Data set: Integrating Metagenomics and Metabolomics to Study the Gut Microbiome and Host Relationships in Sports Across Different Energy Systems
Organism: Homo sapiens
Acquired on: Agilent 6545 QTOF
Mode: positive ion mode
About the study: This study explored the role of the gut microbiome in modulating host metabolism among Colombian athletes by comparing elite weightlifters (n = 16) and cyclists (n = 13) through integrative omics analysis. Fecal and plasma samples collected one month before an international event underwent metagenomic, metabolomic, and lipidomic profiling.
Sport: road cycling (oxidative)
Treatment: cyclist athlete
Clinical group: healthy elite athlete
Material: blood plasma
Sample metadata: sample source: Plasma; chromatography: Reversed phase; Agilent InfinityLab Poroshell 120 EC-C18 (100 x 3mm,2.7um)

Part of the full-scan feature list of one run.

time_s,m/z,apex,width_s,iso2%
720,820.527,2.9e3,6,-
720,660.307,2.8e3,11,-
720,627.263,2.6e3,9,-
720,632.310,2.1e3,10,-
720,679.232,2.1e3,11,-
720,669.204,1.7e3,4,-
721,367.286,3.1e3,4,-
721,831.335,1.6e3,9,-
721,227.201,1.4e3,24,-
722,572.372,6.8e3,4,-
722,605.277,2.8e3,8,-
722,1027.669,2.6e3,6,-
722,1056.619,2.0e3,5,-
722,889.339,1.9e3,8,-
722,614.248,1.7e3,8,-
722,775.514,1.4e3,4,-
722,644.459,1.4e3,26,-
723,795.011,8.7e3,5,-
723,548.813,8.7e3,4,-
723,1081.659,8.3e3,4,29
723,809.489,7.1e3,4,-
723,550.316,7.0e3,5,-
723,564.325,7.0e3,8,41
723,1087.668,6.6e3,5,25
723,1017.690,6.5e3,4,-
723,578.277,5.7e3,7,47
723,485.264,5.5e3,7,-
723,1025.688,5.2e3,5,-
723,867.359,5.1e3,6,-
723,812.488,4.9e3,4,-
723,794.013,4.8e3,5,-
723,576.276,4.7e3,6,-
723,533.340,4.5e3,5,-
723,590.331,3.8e3,5,38
723,639.435,3.7e3,5,-
723,802.002,3.6e3,4,-
723,617.279,3.3e3,6,50
723,805.008,3.1e3,4,-
723,820.977,2.7e3,4,-
723,624.281,2.5e3,7,62
